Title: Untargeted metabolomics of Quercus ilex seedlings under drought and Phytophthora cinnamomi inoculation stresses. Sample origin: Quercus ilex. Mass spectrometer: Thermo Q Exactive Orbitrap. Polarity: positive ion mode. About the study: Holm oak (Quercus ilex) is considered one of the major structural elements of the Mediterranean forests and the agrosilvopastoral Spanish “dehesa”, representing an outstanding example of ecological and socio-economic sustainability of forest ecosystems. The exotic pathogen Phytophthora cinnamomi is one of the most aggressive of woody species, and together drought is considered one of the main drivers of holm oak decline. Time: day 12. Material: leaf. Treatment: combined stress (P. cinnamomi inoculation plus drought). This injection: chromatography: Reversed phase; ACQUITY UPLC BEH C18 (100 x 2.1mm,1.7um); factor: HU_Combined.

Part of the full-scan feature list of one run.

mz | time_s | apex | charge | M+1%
441.282 | 634 | 2.9e6 | 1 | 29
467.349 | 634 | 2.3e6 | 1 | 35
337.307 | 634 | 1.0e7 | 1 | 20
515.318 | 634 | 5.6e6 | 1 | 29
339.250 | 635 | 1.8e6 | - | -
333.150 | 635 | 1.8e6 | 1 | 19
391.182 | 635 | 1.4e6 | 1 | 18
278.245 | 636 | 1.1e7 | 1 | 17
323.195 | 636 | 9.0e6 | 1 | 19
256.263 | 636 | 8.2e6 | - | -
522.355 | 636 | 3.4e6 | 1 | 32
301.201 | 636 | 3.3e6 | 1 | 24
363.184 | 636 | 3.0e6 | 1 | 21
544.336 | 636 | 2.2e6 | 1 | 29
301.213 | 636 | 2.0e6 | - | -
393.239 | 636 | 1.6e6 | 1 | 23
385.166 | 636 | 1.4e6 | - | -
104.107 | 636 | 7.0e6 | 1 | 5
280.654 | 636 | 2.1e6 | 2 | 29
501.354 | 636 | 1.9e6 | 1 | 31
328.261 | 637 | 7.0e6 | 1 | 23
322.271 | 637 | 2.6e6 | 1 | 19
306.279 | 637 | 1.8e6 | 1 | 21
125.986 | 638 | 9.8e6 | - | -
351.250 | 638 | 2.6e6 | - | -
305.245 | 638 | 1.8e6 | 1 | 21
479.349 | 638 | 6.6e6 | 1 | 35
191.179 | 638 | 3.2e6 | 1 | 15
497.359 | 638 | 2.4e6 | - | -
439.356 | 638 | 1.1e7 | 1 | 34
541.335 | 638 | 5.4e6 | 1 | 28
505.253 | 638 | 1.8e6 | 1 | 24
501.331 | 638 | 1.3e6 | 1 | 44
533.501 | 639 | 1.0e7 | 1 | 33
340.215 | 639 | 7.4e6 | 1 | 16
294.219 | 639 | 4.5e6 | 1 | 24
207.174 | 639 | 3.5e6 | 1 | 14
511.519 | 639 | 1.7e6 | - | -
368.424 | 639 | 1.3e6 | - | -
335.255 | 640 | 2.5e6 | 1 | 21
467.297 | 640 | 1.3e6 | 1 | 27
441.372 | 640 | 4.3e6 | 1 | 36
423.361 | 640 | 3.6e6 | 1 | 32
543.335 | 640 | 3.3e6 | 1 | 32
457.367 | 640 | 2.4e6 | 1 | 27
90.976 | 641 | 1.2e7 | - | -
125.986 | 641 | 9.1e6 | - | -
325.271 | 641 | 5.4e6 | 1 | 19
134.996 | 642 | 1.2e7 | - | -
353.266 | 642 | 5.5e6 | 1 | 21
501.375 | 642 | 3.6e6 | 1 | 32
545.401 | 642 | 2.1e6 | 1 | 31
369.297 | 642 | 1.2e7 | 1 | 21
413.323 | 642 | 1.0e7 | 1 | 25
457.349 | 642 | 7.7e6 | 1 | 28
408.368 | 642 | 1.4e6 | 1 | 28
348.287 | 642 | 2.5e6 | - | -
303.231 | 642 | 1.4e6 | - | -
290.245 | 643 | 4.4e6 | - | -
74.096 | 643 | 8.4e6 | - | -
268.263 | 643 | 3.7e6 | 1 | 24
582.412 | 643 | 2.1e6 | - | -
353.301 | 643 | 1.4e6 | - | -
440.235 | 643 | 3.9e6 | 1 | 24
382.203 | 643 | 3.4e6 | 1 | 30
247.242 | 643 | 3.1e6 | 1 | 21
418.202 | 643 | 2.2e6 | 1 | 19
390.197 | 643 | 2.1e6 | - | -
582.524 | 643 | 2.0e6 | 2 | 56
370.224 | 643 | 1.5e6 | - | -
392.194 | 643 | 1.3e6 | - | -
265.252 | 644 | 1.0e7 | 1 | 18
647.502 | 644 | 5.3e6 | 1 | 46
441.888 | 644 | 5.1e6 | 2 | 56
350.253 | 644 | 4.4e6 | 1 | 30
434.218 | 644 | 4.3e6 | 1 | 30
382.279 | 644 | 3.7e6 | 1 | 34
79.075 | 644 | 3.7e6 | - | -
76.064 | 644 | 3.1e6 | - | -
361.234 | 644 | 2.6e6 | - | -
70.568 | 644 | 2.4e6 | - | -
502.205 | 644 | 1.8e6 | 1 | 36
184.169 | 644 | 1.3e6 | - | -
301.252 | 644 | 6.8e6 | 2 | 39
327.336 | 644 | 5.5e6 | 1 | 18
313.320 | 644 | 3.8e6 | - | -
341.352 | 644 | 3.6e6 | 1 | 34
325.321 | 644 | 2.4e6 | - | -
356.279 | 644 | 1.5e6 | - | -
482.382 | 644 | 1.4e6 | - | -
320.234 | 644 | 1.2e7 | 1 | 23
485.359 | 645 | 2.0e6 | 1 | 34
483.381 | 645 | 1.3e6 | 1 | 32
379.281 | 646 | 6.8e6 | 1 | 22
634.537 | 646 | 1.6e6 | 1 | 42
415.236 | 646 | 2.0e6 | 1 | 20
449.338 | 646 | 2.4e6 | 1 | 34
496.294 | 647 | 2.2e6 | 1 | 31
319.194 | 648 | 2.1e6 | 1 | 19
325.211 | 648 | 1.6e6 | 1 | 19
545.401 | 649 | 1.6e6 | 1 | 33
501.375 | 649 | 2.4e6 | 1 | 34
330.276 | 649 | 9.2e6 | 1 | 21
325.271 | 649 | 4.1e6 | 1 | 17
413.323 | 649 | 3.3e6 | 1 | 25
457.349 | 649 | 3.2e6 | 1 | 27
308.294 | 649 | 3.0e6 | 1 | 20
483.380 | 649 | 1.9e6 | 1 | 27
395.255 | 649 | 1.7e6 | 1 | 24
369.297 | 650 | 4.2e6 | 1 | 24
292.261 | 650 | 3.1e6 | 1 | 22
270.279 | 650 | 1.5e6 | - | -
466.534 | 650 | 2.1e6 | 1 | 38
365.302 | 651 | 1.3e6 | 1 | 23
408.308 | 651 | 2.2e6 | 1 | 25
318.276 | 654 | 8.2e6 | 1 | 20
296.294 | 654 | 2.7e6 | 1 | 22
305.245 | 654 | 1.5e6 | - | -
323.255 | 654 | 1.8e6 | 1 | 22
337.307 | 654 | 3.6e6 | 1 | 26
495.380 | 654 | 2.0e6 | 1 | 30
116.982 | 654 | 1.3e6 | - | -
408.308 | 655 | 3.1e6 | 1 | 25
217.068 | 655 | 1.3e6 | - | -
185.042 | 655 | 3.2e6 | - | -
367.281 | 655 | 1.4e6 | 1 | 24
411.361 | 656 | 2.4e6 | 1 | 37
306.276 | 656 | 2.1e6 | 1 | 17
615.386 | 657 | 2.9e6 | 1 | 41
349.271 | 657 | 1.5e6 | - | -
335.291 | 657 | 3.9e6 | 1 | 20
503.370 | 657 | 1.7e6 | 1 | 30
494.565 | 658 | 1.1e7 | 1 | 37
341.199 | 658 | 2.6e6 | 1 | 17
625.587 | 658 | 2.3e6 | 1 | 48
373.226 | 658 | 1.6e6 | - | -
327.220 | 658 | 4.5e6 | 1 | 17
437.323 | 658 | 3.2e6 | 1 | 28
350.302 | 658 | 2.7e6 | 1 | 22
525.375 | 658 | 1.7e6 | 1 | 41
481.349 | 659 | 2.5e6 | 1 | 35
533.284 | 659 | 1.5e6 | 1 | 28
467.243 | 660 | 5.4e6 | 1 | 29
125.986 | 660 | 1.1e7 | - | -
306.276 | 660 | 1.0e7 | 1 | 21
284.294 | 660 | 4.7e6 | 1 | 18
367.215 | 661 | 2.0e6 | 1 | 20
321.210 | 661 | 1.8e6 | - | -
353.236 | 661 | 1.6e6 | 1 | 23
425.377 | 662 | 2.8e6 | 1 | 31
508.581 | 662 | 1.5e6 | 1 | 44
436.341 | 662 | 1.5e6 | 1 | 24
391.284 | 662 | 1.3e7 | 1 | 27
332.292 | 662 | 1.0e7 | 1 | 22
429.239 | 662 | 5.1e6 | 1 | 30
149.023 | 662 | 4.2e6 | 1 | 9
310.310 | 662 | 3.6e6 | 1 | 21
450.357 | 662 | 2.8e6 | 1 | 28
803.542 | 662 | 1.8e6 | 1 | 57
371.315 | 663 | 2.7e6 | 1 | 21
381.297 | 665 | 1.0e7 | 1 | 24
173.985 | 666 | 3.5e6 | - | -
162.991 | 666 | 2.2e6 | - | -
463.354 | 666 | 1.5e6 | 1 | 30
481.283 | 667 | 2.5e6 | 1 | 36
149.023 | 667 | 2.6e6 | - | -
536.612 | 668 | 2.0e6 | 1 | 36
162.991 | 669 | 2.0e6 | - | -
679.547 | 670 | 5.0e6 | 1 | 41
162.991 | 671 | 2.2e6 | - | -
162.991 | 675 | 2.4e6 | - | -
355.251 | 676 | 2.1e6 | 1 | 24
369.231 | 676 | 1.5e6 | - | -
419.315 | 677 | 3.6e6 | 1 | 32
457.271 | 678 | 2.5e6 | 1 | 28
360.323 | 679 | 8.6e6 | 1 | 24
338.341 | 679 | 2.4e6 | 1 | 27
162.991 | 680 | 2.5e6 | - | -
455.312 | 681 | 2.7e6 | - | -
116.982 | 681 | 1.3e6 | - | -
149.017 | 690 | 1.3e6 | - | -
603.543 | 691 | 1.7e6 | 1 | 46
149.018 | 691 | 1.5e6 | - | -
116.990 | 691 | 1.3e6 | - | -
116.981 | 692 | 1.5e6 | - | -
116.982 | 692 | 1.4e6 | - | -
149.007 | 692 | 1.3e6 | - | -
469.328 | 692 | 1.0e7 | 1 | 30
447.345 | 692 | 1.6e6 | 1 | 32
116.990 | 694 | 1.3e6 | - | -
362.339 | 695 | 1.7e6 | 1 | 21
441.333 | 696 | 3.4e6 | 1 | 32
116.982 | 696 | 1.4e6 | - | -
162.991 | 698 | 2.6e6 | - | -
116.982 | 700 | 1.4e6 | - | -
116.990 | 702 | 1.3e6 | - | -
116.982 | 703 | 1.4e6 | - | -
376.354 | 703 | 1.4e6 | 1 | 24
149.007 | 704 | 1.6e6 | - | -
116.982 | 706 | 1.7e6 | - | -
631.574 | 707 | 8.5e6 | 1 | 42
162.991 | 709 | 2.6e6 | - | -
116.990 | 711 | 1.4e6 | - | -
173.985 | 712 | 3.2e6 | - | -
149.018 | 713 | 1.6e6 | - | -
149.006 | 713 | 1.8e6 | - | -
116.981 | 716 | 1.5e6 | - | -
116.990 | 716 | 1.3e6 | - | -
116.982 | 719 | 1.6e6 | - | -
149.006 | 720 | 1.6e6 | - | -
961.803 | 720 | 5.3e6 | 1 | 57
569.380 | 721 | 5.8e6 | 1 | 37
116.990 | 722 | 1.4e6 | - | -
685.435 | 722 | 9.9e6 | 1 | 44
492.440 | 722 | 4.3e6 | 1 | 29
722.526 | 722 | 2.7e6 | 1 | 59
663.452 | 722 | 2.1e6 | 1 | 45
701.408 | 722 | 1.4e6 | 1 | 48
116.982 | 723 | 1.5e6 | - | -
149.018 | 723 | 1.7e6 | - | -
116.982 | 724 | 1.7e6 | - | -
929.824 | 725 | 2.8e6 | 1 | 62
149.018 | 725 | 1.5e6 | - | -
162.991 | 728 | 2.6e6 | - | -
149.018 | 729 | 1.7e6 | - | -
116.990 | 729 | 1.4e6 | - | -
116.982 | 729 | 1.5e6 | - | -
116.982 | 733 | 2.1e6 | - | -
149.007 | 733 | 2.0e6 | - | -
149.006 | 734 | 1.8e6 | - | -
116.982 | 735 | 1.4e6 | - | -
424.896 | 736 | 2.5e6 | - | -
430.913 | 737 | 1.9e6 | - | -
116.982 | 738 | 1.8e6 | - | -
201.101 | 738 | 1.5e6 | - | -
362.926 | 739 | 2.6e6 | - | -
116.990 | 739 | 1.4e6 | - | -
163.013 | 740 | 2.5e6 | - | -
129.030 | 741 | 2.0e6 | - | -
149.018 | 741 | 1.6e6 | - | -
149.007 | 741 | 2.0e6 | - | -
217.104 | 741 | 1.4e6 | - | -
116.982 | 742 | 1.6e6 | - | -
201.100 | 742 | 1.3e6 | - | -
220.934 | 742 | 1.0e7 | - | -
133.002 | 742 | 3.1e6 | - | -
149.017 | 743 | 1.8e6 | - | -
356.909 | 743 | 3.8e6 | - | -
149.006 | 743 | 1.9e6 | - | -
149.023 | 744 | 3.1e6 | - | -
116.982 | 745 | 1.3e6 | - | -
201.119 | 746 | 1.5e6 | - | -
173.078 | 747 | 5.6e6 | - | -
116.982 | 747 | 1.7e6 | - | -
197.078 | 747 | 1.5e6 | - | -
492.883 | 747 | 1.6e6 | - | -
116.991 | 748 | 1.6e6 | - | -
116.990 | 749 | 1.4e6 | - | -
368.892 | 750 | 1.4e6 | - | -
204.957 | 750 | 1.3e6 | - | -
88.075 | 751 | 1.5e6 | - | -
102.128 | 753 | 9.6e6 | - | -
116.143 | 753 | 2.4e6 | - | -
116.982 | 753 | 1.8e6 | - | -
184.973 | 754 | 6.1e6 | - | -
167.058 | 754 | 5.0e6 | - | -
300.904 | 755 | 2.2e6 | - | -
116.990 | 755 | 1.3e6 | - | -
149.018 | 755 | 1.7e6 | - | -
88.112 | 755 | 7.5e6 | - | -
122.096 | 757 | 2.8e6 | - | -
158.154 | 757 | 2.1e6 | - | -
174.061 | 757 | 1.9e6 | - | -
215.052 | 757 | 4.3e6 | - | -
201.102 | 757 | 1.3e6 | - | -
278.923 | 757 | 1.3e6 | - | -
149.023 | 758 | 2.9e6 | - | -
173.985 | 759 | 3.4e6 | - | -
130.159 | 759 | 2.1e6 | - | -
576.534 | 759 | 3.1e6 | 1 | 35
548.503 | 759 | 1.1e7 | 1 | 35
475.414 | 759 | 2.4e6 | 1 | 37
615.429 | 759 | 1.5e6 | 1 | 30
590.550 | 759 | 1.4e6 | 1 | 36
560.503 | 759 | 1.3e6 | 1 | 37
232.917 | 761 | 3.0e6 | - | -
288.922 | 761 | 7.9e6 | 1 | 7
161.029 | 761 | 5.4e6 | 1 | 13
202.180 | 761 | 4.1e6 | - | -
144.032 | 761 | 2.1e6 | - | -
418.879 | 761 | 1.4e6 | - | -
137.066 | 761 | 3.9e6 | - | -
199.130 | 761 | 2.0e6 | - | -
116.981 | 761 | 1.7e6 | - | -
294.938 | 762 | 4.8e6 | - | -
149.006 | 762 | 2.0e6 | - | -
430.862 | 762 | 1.4e6 | - | -
338.232 | 763 | 1.5e6 | - | -
340.893 | 764 | 1.5e6 | - | -
168.995 | 765 | 2.2e6 | - | -
201.101 | 765 | 1.4e6 | - | -
203.113 | 766 | 1.6e6 | - | -
551.443 | 766 | 2.1e6 | 1 | 34
116.982 | 766 | 1.7e6 | - | -
201.100 | 767 | 1.4e6 | - | -
116.982 | 767 | 1.7e6 | - | -
362.875 | 769 | 1.7e6 | - | -
149.017 | 769 | 1.3e6 | - | -
151.081 | 769 | 2.9e6 | - | -
116.982 | 770 | 1.9e6 | - | -
116.982 | 770 | 1.5e6 | - | -
116.990 | 771 | 1.5e6 | - | -
236.071 | 772 | 2.6e6 | 1 | 14
183.099 | 772 | 5.8e6 | - | -
129.052 | 772 | 7.3e6 | 1 | 6
294.888 | 772 | 1.9e6 | - | -
269.097 | 772 | 1.5e6 | - | -
151.045 | 773 | 4.9e6 | - | -
262.907 | 773 | 2.2e6 | - | -
185.114 | 775 | 8.5e6 | 1 | 10
119.019 | 775 | 3.8e6 | - | -
102.009 | 775 | 2.5e6 | - | -
281.048 | 775 | 2.2e6 | - | -
157.083 | 776 | 3.9e6 | - | -
141.088 | 776 | 1.8e6 | - | -
211.130 | 777 | 1.5e6 | - | -
171.099 | 777 | 1.9e6 | - | -
120.966 | 777 | 5.3e6 | - | -
110.008 | 777 | 1.4e6 | - | -
143.035 | 779 | 1.7e6 | - | -
116.981 | 779 | 1.9e6 | - | -
105.039 | 780 | 6.0e6 | - | -
134.038 | 780 | 5.2e6 | - | -
185.006 | 780 | 2.1e6 | - | -
119.055 | 780 | 5.7e6 | - | -
173.985 | 780 | 3.9e6 | - | -
116.982 | 781 | 3.1e6 | - | -
149.006 | 781 | 2.3e6 | - | -
226.900 | 781 | 1.9e6 | - | -
139.073 | 781 | 5.1e6 | - | -
204.918 | 781 | 3.9e6 | - | -
135.038 | 781 | 2.1e6 | - | -
236.944 | 781 | 4.7e6 | - | -
216.979 | 781 | 2.5e6 | - | -
108.081 | 781 | 2.2e6 | - | -
152.947 | 782 | 6.9e6 | - | -
252.960 | 782 | 2.2e6 | - | -
350.892 | 782 | 2.0e6 | - | -
149.018 | 782 | 3.4e6 | - | -
149.017 | 782 | 2.4e6 | - | -
282.905 | 783 | 3.1e6 | - | -
173.985 | 783 | 4.8e6 | - | -
116.981 | 784 | 4.0e6 | - | -
214.917 | 784 | 3.0e6 | - | -
314.931 | 784 | 1.5e6 | - | -
201.100 | 784 | 1.3e6 | - | -
167.022 | 784 | 1.1e7 | - | -
246.943 | 784 | 8.4e6 | - | -
278.970 | 784 | 3.9e6 | - | -
172.032 | 784 | 2.5e6 | - | -
205.987 | 784 | 2.2e6 | - | -
209.033 | 784 | 1.4e6 | - | -
121.017 | 784 | 7.5e6 | - | -
195.017 | 784 | 1.8e6 | - | -
176.023 | 784 | 1.4e6 | - | -
112.007 | 784 | 1.3e6 | - | -
151.016 | 785 | 5.0e6 | - | -
171.033 | 785 | 2.8e6 | - | -
143.997 | 785 | 2.6e6 | - | -
124.976 | 785 | 1.3e6 | - | -
134.958 | 785 | 3.8e6 | - | -
118.982 | 785 | 3.8e6 | - | -
298.915 | 785 | 3.7e6 | - | -
145.954 | 785 | 2.2e6 | - | -
173.985 | 785 | 6.1e6 | - | -
88.952 | 785 | 2.0e6 | - | -
175.025 | 785 | 1.8e6 | - | -
223.049 | 785 | 1.5e6 | - | -
70.980 | 786 | 1.1e7 | - | -
136.931 | 786 | 2.6e6 | - | -
174.028 | 786 | 1.8e6 | - | -
136.954 | 786 | 1.6e6 | - | -
214.999 | 786 | 1.6e6 | - | -
330.941 | 786 | 1.6e6 | - | -
317.115 | 786 | 7.0e6 | - | -
121.987 | 786 | 4.6e6 | - | -
184.985 | 786 | 3.6e6 | - | -
217.074 | 786 | 2.1e6 | - | -
217.038 | 786 | 2.1e6 | - | -
177.957 | 786 | 1.8e6 | - | -
116.107 | 786 | 1.8e6 | - | -
130.965 | 786 | 1.7e6 | - | -
249.064 | 786 | 1.5e6 | - | -
346.957 | 786 | 1.3e6 | - | -
102.970 | 786 | 7.6e6 | - | -
130.987 | 786 | 6.8e6 | - | -
203.059 | 786 | 5.3e6 | - | -
186.968 | 786 | 4.2e6 | - | -
141.958 | 786 | 4.1e6 | - | -
131.975 | 786 | 3.5e6 | - | -
